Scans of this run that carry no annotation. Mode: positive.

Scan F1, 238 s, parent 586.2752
Peak m/z               relative abundance [%]
=============================================
131.112                5
135.042                10
138.129                14
139.140                4
166.121                3
167.154                3
195.141                5
221.106                6
223.116                3
225.240                4
236.094                4
248.314                4
251.209                7
251.239                3
258.304                3
266.068                9
267.078                3
278.092                100
279.095                31
280.105                11
330.120                5
331.131                4
333.866                3
357.221                3
358.114                10
359.228                7
469.817                4
540.262                5

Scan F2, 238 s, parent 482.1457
Peak m/z               relative abundance [%]
=============================================
50.077                 22
80.952                 21
85.103                 32
99.853                 28
105.038                19
106.064                31
114.003                19
119.045                27
125.901                19
131.051                19
133.030                100
134.037                37
135.064                17
146.055                23
188.106                14
195.070                24
202.100                27
203.075                19
223.102                17
231.092                17
262.912                33
285.069                26
287.089                16
342.780                14
357.064                28
366.410                23
380.739                17
408.168                25

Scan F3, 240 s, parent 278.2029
Peak m/z               relative abundance [%]
=============================================
92.950                 18
102.998                16
103.053                15
111.068                100
112.968                12
119.019                12
119.073                12
121.064                11
134.881                16
137.078                41
138.071                15
138.092                14
140.104                11
141.112                11
149.022                13
150.027                14
150.094                16
151.101                18
152.103                17
154.125                13
164.111                14
168.976                20
205.163                11
209.120                14
219.974                13
220.121                13
239.207                11
249.171                15

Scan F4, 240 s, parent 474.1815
Peak m/z               relative abundance [%]
=============================================
88.094                 37
96.083                 33
112.111                100
113.114                52
147.042                24
197.057                21
198.212                29
211.152                25
216.997                27
241.036                23
244.938                27
245.066                25
248.998                19
269.028                39
271.032                25
278.746                21
288.040                21
301.095                21
309.119                21
319.026                30
324.693                20
340.110                26
346.827                26
361.047                25
362.071                34
389.079                21
391.084                24
395.184                22

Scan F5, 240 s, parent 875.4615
Peak m/z               relative abundance [%]
=============================================
199.035                3
215.108                4
241.085                44
242.086                4
243.081                10
244.087                4
248.797                2
259.097                13
261.094                3
278.059                2
300.133                100
301.133                12
302.128                27
303.132                3

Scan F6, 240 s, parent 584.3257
Peak m/z               relative abundance [%]
=============================================
119.058                9
135.047                21
138.128                70
139.133                12
150.123                24
151.145                10
157.135                10
166.127                12
195.146                29
196.143                9
210.144                10
221.106                14
222.117                22
223.260                10
227.114                9
237.187                9
251.212                89
263.104                11
268.092                10
280.109                100
339.203                9
346.113                13
357.218                30
359.235                36
360.227                16
360.990                9
483.243                9
582.001                11

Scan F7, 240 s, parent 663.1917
Peak m/z               relative abundance [%]
=============================================
48.924                 30
163.062                35
192.960                35
205.106                80
230.108                38
247.128                65
247.189                30
259.065                30
264.155                48
285.028                40
311.046                41
327.058                100
329.058                44
331.032                32
337.058                35
338.052                32
341.318                31
344.064                31
344.098                36
354.075                41
356.074                53
357.904                34
358.235                31
363.031                32
380.067                41
390.058                40
644.163                46
646.150                48

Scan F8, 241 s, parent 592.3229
Peak m/z               relative abundance [%]
=============================================
167.076                4
180.080                4
181.135                4
183.090                5
192.081                8
207.090                6
208.075                7
209.128                5
211.145                8
220.096                6
221.107                69
222.112                41
223.120                11
234.075                7
239.115                22
249.102                100
250.105                20
252.094                4
264.112                11
266.127                20
280.108                5
281.112                9
291.170                8
318.158                16
319.168                5
346.155                52
347.158                14
364.161                8

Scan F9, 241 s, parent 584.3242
Peak m/z               relative abundance [%]
=============================================
135.044                28
138.128                67
139.132                13
150.129                39
152.147                10
163.090                7
166.124                38
180.139                11
188.138                11
189.149                10
195.148                26
204.100                9
220.091                23
222.110                25
236.098                10
237.199                7
251.213                100
252.211                32
263.107                10
268.110                9
278.088                7
280.108                77
332.135                20
346.114                15
357.215                18
358.226                10
359.236                22
484.241                14

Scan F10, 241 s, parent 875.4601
Peak m/z               relative abundance [%]
=============================================
66.891                 3
111.051                3
116.911                3
132.012                3
170.004                3
174.069                3
186.042                3
199.042                4
208.072                3
217.041                5
219.225                3
241.083                41
242.088                7
243.084                4
244.082                3
259.094                13
260.101                6
261.097                5
288.801                3
299.850                3
300.084                4
300.133                100
301.137                24
301.188                3
302.131                40
303.131                5
305.127                3
558.285                3

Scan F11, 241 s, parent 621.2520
Peak m/z               relative abundance [%]
=============================================
153.136                21
156.950                19
209.130                32
222.110                18
223.087                18
228.079                23
239.084                19
241.091                21
253.091                19
267.124                20
281.114                23
291.158                29
303.122                19
305.086                41
306.085                34
307.087                30
310.153                21
311.144                22
312.659                18
316.121                21
322.117                100
322.159                20
323.114                63
324.115                33
390.140                21
411.831                18
430.488                25
473.188                19

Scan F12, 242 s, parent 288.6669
Peak m/z               relative abundance [%]
=============================================
47.988                 38
118.971                33
129.115                35
138.125                31
145.829                31
152.067                28
158.097                34
167.070                35
167.087                35
171.125                36
172.113                28
173.130                29
178.064                34
179.120                44
180.080                32
181.071                34
183.141                31
192.074                26
194.095                26
197.104                27
208.075                100
211.153                74
212.166                31
223.120                35
224.138                47
239.099                28
243.163                35
276.154                26

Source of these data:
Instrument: maXis
This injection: dose: 10 µM; run type: standard; extract: methanol
Project: NIH Pharmacologically Active Library
Repository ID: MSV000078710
